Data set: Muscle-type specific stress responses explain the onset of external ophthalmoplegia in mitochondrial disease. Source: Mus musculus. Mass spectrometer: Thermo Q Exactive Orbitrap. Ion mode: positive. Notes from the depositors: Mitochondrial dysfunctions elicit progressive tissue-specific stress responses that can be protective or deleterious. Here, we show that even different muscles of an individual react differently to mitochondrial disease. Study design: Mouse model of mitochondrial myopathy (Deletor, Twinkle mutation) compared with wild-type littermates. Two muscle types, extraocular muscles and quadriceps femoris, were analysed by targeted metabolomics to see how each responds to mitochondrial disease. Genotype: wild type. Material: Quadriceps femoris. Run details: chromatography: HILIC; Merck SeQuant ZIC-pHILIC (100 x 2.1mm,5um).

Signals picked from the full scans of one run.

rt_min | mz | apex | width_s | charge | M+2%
7.20 | 131.118 | 1.5e5 | 13 | - | -
7.20 | 218.114 | 1.3e5 | 6 | - | -
7.22 | 559.151 | 7.2e5 | 29 | - | -
7.22 | 296.124 | 2.8e5 | 22 | - | -
7.22 | 138.054 | 2.6e5 | 9 | - | -
7.22 | 332.096 | 2.4e5 | 12 | - | -
7.22 | 129.066 | 1.2e5 | 8 | - | -
7.24 | 329.005 | 1.7e5 | 75 | - | -
7.24 | 147.113 | 1.7e5 | 7 | - | -
7.24 | 306.264 | 1.3e5 | 17 | - | -
7.26 | 213.123 | 1.3e6 | 36 | 1 | -
7.26 | 229.165 | 4.4e5 | 23 | - | -
7.26 | 270.145 | 4.4e5 | 19 | - | -
7.26 | 187.037 | 3.4e5 | 10 | - | -
7.26 | 149.023 | 1.4e5 | 43 | - | -
7.26 | 188.128 | 7.9e4 | 14 | - | -
7.28 | 239.139 | 1.8e6 | 112 | 1 | -
7.28 | 81.045 | 1.3e6 | 13 | - | -
7.28 | 100.076 | 1.1e6 | 50 | - | -
7.28 | 97.040 | 9.6e5 | 20 | - | -
7.28 | 137.042 | 9.3e5 | 5 | - | -
7.28 | 59.061 | 9.2e5 | 91 | - | -
7.28 | 86.060 | 6.1e5 | 16 | - | -
7.28 | 88.076 | 6.0e5 | 19 | - | -
7.28 | 307.044 | 5.6e5 | 22 | - | -
7.28 | 56.050 | 4.9e5 | 6 | - | -
7.28 | 186.074 | 4.6e5 | 16 | - | -
7.28 | 119.016 | 3.7e5 | 14 | - | -
7.28 | 158.154 | 3.0e5 | 81 | - | -
7.28 | 90.091 | 2.9e5 | 13 | - | -
7.28 | 212.085 | 2.8e5 | 32 | - | -
7.28 | 193.134 | 2.8e5 | 8 | - | -
7.28 | 176.128 | 2.7e5 | 17 | - | -
7.28 | 164.085 | 2.6e5 | 8 | - | -
7.28 | 70.065 | 2.4e5 | 8 | - | -
7.28 | 134.081 | 2.0e5 | 8 | - | -
7.28 | 114.091 | 1.8e5 | 44 | - | -
7.28 | 227.070 | 1.8e5 | 17 | - | -
7.28 | 114.055 | 1.8e5 | 13 | - | -
7.28 | 89.071 | 1.7e5 | 13 | - | -
